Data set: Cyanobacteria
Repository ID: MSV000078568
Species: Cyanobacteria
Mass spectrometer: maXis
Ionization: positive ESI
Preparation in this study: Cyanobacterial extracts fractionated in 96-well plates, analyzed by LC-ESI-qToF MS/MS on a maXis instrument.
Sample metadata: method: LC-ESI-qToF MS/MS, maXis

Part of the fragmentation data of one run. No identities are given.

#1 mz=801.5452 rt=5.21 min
strong (>30%): 159.125 189.131 237.070 286.151 341.132 353.195 417.226 626.478 633.445 670.871

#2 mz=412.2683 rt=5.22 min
strong (>30%): 129.067 134.067 156.091 276.014 311.057 371.161 391.199 395.286 409.733 410.233

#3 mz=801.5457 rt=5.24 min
strong (>30%): 227.110 285.159 405.224 417.229 418.229 447.265 505.230 631.552 798.545 799.464

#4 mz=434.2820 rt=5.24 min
strong (>30%): 158.991 163.061 201.042 233.150 241.081 309.201 345.137 368.205 388.158 431.255

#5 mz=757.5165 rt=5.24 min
strong (>30%): 225.114 235.193 247.163 271.123 273.023 339.256 358.149 363.209 394.227 573.106

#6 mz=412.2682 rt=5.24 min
strong (>30%): 135.016 173.137 211.142 239.180 283.117 318.137 325.169 371.161 409.226 410.254

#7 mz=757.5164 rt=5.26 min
strong (>30%): 304.214 360.221 375.223 399.257 401.228 407.184 419.234 427.281 441.292 737.427

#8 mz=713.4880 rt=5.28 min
strong (>30%): 207.148 230.113 260.136 377.235 380.319 446.928 465.268 578.267 657.427 709.501

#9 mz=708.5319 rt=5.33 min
strong (>30%): 133.089 165.095 233.191 253.149 270.976 277.214 278.216 393.226 705.480 706.481

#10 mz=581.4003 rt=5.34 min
strong (>30%): 155.074 188.066 216.098 242.165 259.107 275.043 396.807 532.518 543.141 566.286

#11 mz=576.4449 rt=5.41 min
strong (>30%): 233.189 559.381 560.388
medium (5-30%): 133.085 147.079 149.100 234.191 277.217 321.240 447.260

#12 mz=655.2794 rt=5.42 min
strong (>30%): 221.117 361.164 489.297 509.466 519.205 523.196 539.232 540.228 550.213 568.227

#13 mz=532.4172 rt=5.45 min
strong (>30%): 515.359 516.359
medium (5-30%): 121.064 133.085 147.081 233.187 277.215 321.241 403.231 425.224

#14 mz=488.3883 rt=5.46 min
strong (>30%): 359.208 471.332 472.332
medium (5-30%): 265.163 322.249 336.155 375.125 398.183 419.192 426.179

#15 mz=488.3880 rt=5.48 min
strong (>30%): 359.206 471.331 472.333
medium (5-30%): 121.068 233.191 277.211 278.218 299.157 315.185 473.334

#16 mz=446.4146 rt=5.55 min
strong (>30%): 229.074 277.207 310.155 315.177 336.165 337.171 348.698 349.193 376.223 419.177

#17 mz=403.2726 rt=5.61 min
strong (>30%): 219.099 274.153 315.154
medium (5-30%): 119.052 178.093 220.105 273.150 317.161 385.229 401.226

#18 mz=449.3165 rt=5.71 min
strong (>30%): 177.086 207.093 280.220 296.841 318.221 395.237 397.301 438.719 446.387 447.385

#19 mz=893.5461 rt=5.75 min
strong (>30%): 301.088 371.168 425.183 537.305 551.242 593.297 665.346 735.379 743.408 859.479

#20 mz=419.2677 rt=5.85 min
strong (>30%): 219.099
medium (5-30%): 178.096 179.067 194.090 220.103 247.131 273.145 274.149 331.153
weak (<5%): 275.158

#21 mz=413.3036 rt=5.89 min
strong (>30%): 105.070 133.085 155.110 237.128 249.175 274.182 293.222 311.128 335.232 388.667

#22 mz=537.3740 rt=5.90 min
strong (>30%): 284.181 336.103 372.224 436.210 451.316 453.263 466.233 477.557 511.860 521.658

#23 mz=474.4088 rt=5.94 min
strong (>30%): 159.113 177.110 236.148 237.154 248.130 317.668 389.163 414.742 457.367
medium (5-30%): 259.081

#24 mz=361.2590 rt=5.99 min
strong (>30%): 117.069 156.143 175.111 191.112 237.094 297.186 329.251 341.204 359.192 359.218

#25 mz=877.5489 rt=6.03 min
strong (>30%): 331.189 371.170 385.182 441.169 505.243 721.369 773.402 786.405 831.456 843.474

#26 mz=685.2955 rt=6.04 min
strong (>30%): 598.236 683.433
medium (5-30%): 223.079 499.350 511.227 565.208 566.217 583.213 599.243 683.227

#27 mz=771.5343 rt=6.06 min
strong (>30%): 108.847 119.085 242.914 256.197 277.045 365.224 371.170 388.199 610.233 668.648

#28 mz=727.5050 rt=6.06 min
strong (>30%): 228.101 251.196 360.150 361.230 363.253 386.247 388.200 391.261 498.316 507.378

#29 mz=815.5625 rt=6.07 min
strong (>30%): 155.091 160.079 167.144 273.131 380.316 419.235 559.362 633.374 656.430 811.448

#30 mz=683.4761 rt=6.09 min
strong (>30%): 210.013 250.119 281.271 436.947 500.263 502.333 565.211 598.241 599.249 668.127

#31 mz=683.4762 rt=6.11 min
strong (>30%): 199.094 296.099 305.224 333.203 371.162 383.145 410.305 435.185 501.324 565.278

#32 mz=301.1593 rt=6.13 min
strong (>30%): 139.887 147.986 149.016 191.067 229.199 241.194 257.186 263.134 286.253 299.205

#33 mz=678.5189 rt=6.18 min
strong (>30%): 205.081 247.201 321.147 371.152 419.245 439.384 518.330 519.329 565.298 675.430

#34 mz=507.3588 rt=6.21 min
strong (>30%): 124.990 151.008 164.075 164.106 213.073 215.064 284.116 297.138 323.234 374.884

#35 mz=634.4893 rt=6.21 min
strong (>30%): 121.064 171.055 236.009 320.229 337.150 407.145 429.045 530.273 547.269 617.427

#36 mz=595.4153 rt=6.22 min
strong (>30%): 109.103 142.080 189.089 229.146 245.129 331.169 432.746 509.270 511.279 512.171

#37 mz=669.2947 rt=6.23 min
strong (>30%): 353.200 553.245 554.248 567.225 582.243 583.247 667.237
medium (5-30%): 511.228 539.233 584.253

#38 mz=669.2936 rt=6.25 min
strong (>30%): 553.244 554.250 567.224 582.246 583.246 667.243
medium (5-30%): 533.212 539.222 555.250 565.246

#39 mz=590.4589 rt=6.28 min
strong (>30%): 126.076 133.088 149.095 175.041 247.127 292.016 301.058 379.289 496.234 510.380

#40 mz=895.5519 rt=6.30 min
strong (>30%): 301.084 373.117 385.184 625.314 649.318 663.339 664.340 703.364 861.501 893.492

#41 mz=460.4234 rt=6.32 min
strong (>30%): 127.037 143.087 144.102 171.018 219.098 223.093 244.971 249.139 371.222 434.242

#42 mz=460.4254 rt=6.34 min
strong (>30%): 195.073 215.097 265.078 337.162 337.285 356.992 377.197 411.316 419.182 420.018

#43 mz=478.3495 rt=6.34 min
strong (>30%): 112.991 222.024 225.130 392.824 434.261 450.286
medium (5-30%): 148.117 287.167 300.161 475.151

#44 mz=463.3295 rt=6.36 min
strong (>30%): 460.401 461.401
medium (5-30%): 156.074 418.253
weak (<5%): 189.047 243.273 301.154 337.158 351.199 393.257

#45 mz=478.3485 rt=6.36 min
strong (>30%): 434.257
medium (5-30%): 301.165 340.905 395.307 435.255 436.269 448.272 449.279 450.287 463.279

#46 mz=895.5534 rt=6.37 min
strong (>30%): 185.038 425.173 457.202 597.304 609.286 610.302 733.368 737.401 757.408 893.485

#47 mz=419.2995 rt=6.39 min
strong (>30%): 219.100 291.118 385.235
medium (5-30%): 135.039 137.065 207.101 233.115 246.125 269.151 386.236

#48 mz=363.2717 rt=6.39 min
strong (>30%): 193.084 233.113 234.148 255.174 300.208 361.233
medium (5-30%): 119.084 143.084 271.205 309.072

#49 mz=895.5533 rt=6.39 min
strong (>30%): 425.176 465.207 485.229 598.293 609.286 639.325 737.410 738.402 773.415 893.486

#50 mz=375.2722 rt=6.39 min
strong (>30%): 115.056 199.157 200.132 279.157 298.140 347.198 355.376 373.227
medium (5-30%): 230.077 305.204

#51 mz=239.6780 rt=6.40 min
strong (>30%): 142.068 155.000 160.012 165.106 187.017 204.119 210.123 218.133 225.144 229.075

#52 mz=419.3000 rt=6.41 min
strong (>30%): 206.089 207.100 210.145 219.097 287.164 331.149 385.233 386.232
medium (5-30%): 301.178 307.225

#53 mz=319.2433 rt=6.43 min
strong (>30%): 133.062 137.058 153.133 201.124 234.200 241.107 241.194 251.159 263.198 317.207

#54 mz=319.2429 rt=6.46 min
strong (>30%): 182.982 199.154 201.158 205.106 210.002 252.147 255.171 301.232 305.163 317.211

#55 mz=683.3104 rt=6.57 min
strong (>30%): 553.244 554.252 567.222 582.245
medium (5-30%): 363.251 511.230 533.215 538.173 556.253 565.245

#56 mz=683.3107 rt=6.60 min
strong (>30%): 553.242 554.250 567.220 582.246 583.250
medium (5-30%): 533.213 539.230 555.248 565.235 568.230

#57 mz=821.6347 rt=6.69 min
strong (>30%): 380.309 381.326 439.387 567.439 568.435 607.464 621.479 663.490 664.501 679.484

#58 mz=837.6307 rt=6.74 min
strong (>30%): 439.388 567.433 568.440 621.479 622.488 834.469
medium (5-30%): 380.319 440.397 680.491 729.371

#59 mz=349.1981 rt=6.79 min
strong (>30%): 128.114 174.113 185.093 221.115 248.900 261.075 261.146 262.144 333.281 347.214

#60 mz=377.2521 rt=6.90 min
strong (>30%): 279.154
medium (5-30%): 186.011 235.135 249.149 249.201 255.087 270.910 307.202 321.211 359.229

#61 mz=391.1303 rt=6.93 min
strong (>30%): 117.071 140.896 151.076 271.933 341.172 344.023 369.665 375.187 389.228 389.261

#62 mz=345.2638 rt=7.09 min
strong (>30%): 119.883 128.073 173.956 199.138 203.057 210.066 231.117 264.065 272.729 313.182

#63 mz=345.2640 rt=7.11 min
strong (>30%): 174.111 187.143 189.174 205.169 235.137 261.182 283.148 298.226 324.111 343.140

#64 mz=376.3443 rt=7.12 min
strong (>30%): 158.995 182.104 235.069 259.204 274.226 288.919 311.259 317.209 334.961 361.218

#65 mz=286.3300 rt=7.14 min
strong (>30%): 127.032 130.069 165.132 180.996 189.001 189.084 198.902 243.875 284.295 284.331

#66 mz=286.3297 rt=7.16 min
strong (>30%): 95.085 159.115 170.959 194.107 220.938 260.109 269.897 271.147 274.015 284.327

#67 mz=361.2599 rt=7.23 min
strong (>30%): 235.130 274.192
medium (5-30%): 123.042 223.131 233.152 236.134 237.141 275.200 315.192 344.232

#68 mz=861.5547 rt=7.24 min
strong (>30%): 315.196 357.153 495.220 533.262 551.272 581.354 623.301 728.403 797.449 839.280

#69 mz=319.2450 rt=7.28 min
strong (>30%): 275.200
medium (5-30%): 105.070 149.132 161.132 185.137 191.139 203.142 257.188 276.205 303.229

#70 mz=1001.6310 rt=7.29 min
strong (>30%): 201.035 201.128 347.088 363.089 659.357 843.466 897.518 898.517 967.561 968.557

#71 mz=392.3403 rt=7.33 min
strong (>30%): 221.174 250.178 374.303
medium (5-30%): 150.089 192.136 220.166 222.177 236.161 251.180 290.206

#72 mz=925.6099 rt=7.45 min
strong (>30%): 922.009 923.014
medium (5-30%): 313.273 467.376 565.953 586.461 603.453 763.496 789.993 924.026

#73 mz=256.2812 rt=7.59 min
strong (>30%): 130.121 169.967 192.133 195.174 238.142 240.180

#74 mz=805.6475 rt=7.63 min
strong (>30%): 184.073 313.267 336.325 380.315 381.320 439.391 455.386 607.459 647.496 648.507

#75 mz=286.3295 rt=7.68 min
strong (>30%): 119.083 158.965 164.928 210.038 217.080 220.934 247.137 267.256 284.301

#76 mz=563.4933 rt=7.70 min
strong (>30%): 561.437
medium (5-30%): 223.066 259.125 277.077 288.931 347.394 411.367 499.802 527.224 561.333

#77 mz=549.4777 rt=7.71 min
strong (>30%): 128.966 137.110 240.025 255.120 263.254 358.188 429.234 461.243 493.267 547.410

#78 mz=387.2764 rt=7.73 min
strong (>30%): 217.119 258.158 275.155 299.162
medium (5-30%): 135.078 178.093 259.161 263.163 289.293 369.237

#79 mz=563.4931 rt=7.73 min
strong (>30%): 137.108 561.436
medium (5-30%): 143.000 269.992 354.206 357.148 362.923 376.410 448.954 533.345

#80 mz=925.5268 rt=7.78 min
strong (>30%): 922.006 923.016
medium (5-30%): 319.938 655.276 767.375 768.362 789.991 821.403 891.450 924.007

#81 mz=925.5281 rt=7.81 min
strong (>30%): 922.008 923.015
medium (5-30%): 273.194 301.090 307.079 459.052 677.980 767.372 889.453 892.438

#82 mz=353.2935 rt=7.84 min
strong (>30%): 249.146 321.316 351.250
medium (5-30%): 124.004 155.106 179.108 251.145 288.916 333.236 335.293

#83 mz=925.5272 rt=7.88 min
strong (>30%): 922.007
medium (5-30%): 226.949 229.922 313.275 387.063 677.973 767.361 921.302 923.009 924.005

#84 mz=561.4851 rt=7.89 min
strong (>30%): 97.028 137.111 216.170 235.137 288.923 328.064 332.893 346.121 407.269 559.286

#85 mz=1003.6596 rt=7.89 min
strong (>30%): 347.090 535.175 659.359 731.378 869.497 915.520 969.575 970.575 970.631 1001.555

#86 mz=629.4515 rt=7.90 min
strong (>30%): 97.101 193.092 220.934 228.058 313.272 390.242 410.243 469.213 474.374 611.409

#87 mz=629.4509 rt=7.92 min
strong (>30%): 236.151 263.124 314.277 345.243 374.175 467.365 537.214 597.352 610.250 629.457

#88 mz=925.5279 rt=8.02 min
strong (>30%): 922.009 923.013
medium (5-30%): 226.950 266.971 321.930 605.473 674.280 789.992 907.464 921.514

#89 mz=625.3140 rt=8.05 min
strong (>30%): 451.204 452.216 466.240 493.250 494.260 503.243 538.254 539.265 565.242 607.252

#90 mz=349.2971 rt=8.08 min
strong (>30%): 114.121 185.141 235.132 237.220 312.040 325.094 333.280 347.176 347.255 347.715

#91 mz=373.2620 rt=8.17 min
strong (>30%): 98.989 101.124 205.074 246.944 308.043 325.066 333.199 344.705 353.191 371.158

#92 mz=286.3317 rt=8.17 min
strong (>30%): 167.150 220.933 235.291 243.234 255.132 260.095 268.274 284.296

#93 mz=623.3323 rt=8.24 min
strong (>30%): 503.240 516.257 531.242 532.234 549.255 550.259 551.263 559.233 577.249 605.277

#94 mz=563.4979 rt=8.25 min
strong (>30%): 561.441
medium (5-30%): 119.089 140.038 149.134 303.135 372.255 414.722 422.346 434.313 560.383

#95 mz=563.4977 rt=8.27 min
strong (>30%): 561.438
medium (5-30%): 226.948 227.956 265.251 333.181 407.264 452.674 519.737 545.014 560.377

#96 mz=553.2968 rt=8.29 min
strong (>30%): 126.130 128.063 229.066 323.264 340.283 401.015 419.178 521.758 532.668 550.638

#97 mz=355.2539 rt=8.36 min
strong (>30%): 97.029 100.077 127.012 137.136 163.031 186.104 286.172 313.258 324.321 346.263

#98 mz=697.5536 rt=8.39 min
strong (>30%): 235.130 355.226 365.266 366.270
medium (5-30%): 288.919 356.227 357.149 443.770 693.485 695.466

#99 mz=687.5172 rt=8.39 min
strong (>30%): 347.255 355.228
medium (5-30%): 235.154 257.173 345.241 348.260 371.231 486.866 665.625 684.641

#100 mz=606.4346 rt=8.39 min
strong (>30%): 550.251 591.255 603.441
medium (5-30%): 207.111 225.151 263.129 345.149 556.436 576.435 604.415

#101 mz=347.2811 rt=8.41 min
strong (>30%): 345.241
medium (5-30%): 151.887 157.860 182.007 183.087 211.209 242.110 247.774 253.267 267.265

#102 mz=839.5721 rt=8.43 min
strong (>30%): 182.055 226.951 301.091 497.311 549.268 569.329 681.416 735.460 805.507 806.492

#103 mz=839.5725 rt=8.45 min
strong (>30%): 226.954 373.109 497.307 498.314 669.411 681.409 735.463 775.453 805.511 806.514

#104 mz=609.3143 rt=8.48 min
strong (>30%): 237.163 478.240 485.232 500.219 513.226 531.239 532.246 549.253 591.247 607.397

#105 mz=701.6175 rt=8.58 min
strong (>30%): 373.268
medium (5-30%): 374.271 375.277
weak (<5%): 163.151 284.209 371.159 390.246 478.955 565.418 697.453

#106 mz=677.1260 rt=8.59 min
strong (>30%): 351.286 352.289
medium (5-30%): 336.126 352.343 373.264 374.274 492.801 673.774 674.523 675.404

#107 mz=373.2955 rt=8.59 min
strong (>30%): 131.085 132.099 146.107 149.139 226.221 236.086 272.853 339.220 359.151 371.166

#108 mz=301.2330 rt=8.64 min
strong (>30%): 257.249 258.249
medium (5-30%): 109.098 223.065 251.064 259.251 259.284 276.262 276.950 285.109

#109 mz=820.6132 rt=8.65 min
strong (>30%): 282.128 373.200 491.333 550.376 571.390 574.408 589.412 645.387 699.478 702.506

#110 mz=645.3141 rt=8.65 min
strong (>30%): 537.224 538.227 627.259
medium (5-30%): 301.209 533.246 572.246 581.216 603.430 607.426 643.422

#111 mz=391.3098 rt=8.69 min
strong (>30%): 262.187 263.161 303.192
medium (5-30%): 260.172 264.165 275.199 291.195 304.192 373.273 374.273

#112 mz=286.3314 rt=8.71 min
strong (>30%): 213.200 227.095 243.974 284.298 284.327

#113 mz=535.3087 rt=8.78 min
strong (>30%): 433.202 435.255 436.257 447.217 461.228 506.229 507.276 533.250
medium (5-30%): 419.204 449.225

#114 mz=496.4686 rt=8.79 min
strong (>30%): 494.566
medium (5-30%): 125.129 142.980 226.947 235.176 242.278 288.128 316.259 459.296 490.305

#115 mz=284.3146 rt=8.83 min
strong (>30%): 101.097 102.089 109.101 111.077 116.105 123.114 157.123 181.130 247.241 267.125

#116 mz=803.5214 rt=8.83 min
strong (>30%): 413.227
medium (5-30%): 163.154 184.076 236.150 414.231 590.358 633.545 715.473 748.572 801.604

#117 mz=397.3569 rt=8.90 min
strong (>30%): 151.971 175.108 215.018 283.256 287.130 331.167 349.185 351.181 354.290 367.207

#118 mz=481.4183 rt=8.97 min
strong (>30%): 90.978 158.108 199.051 276.197 356.655 357.714 385.378 424.720 443.264 476.266
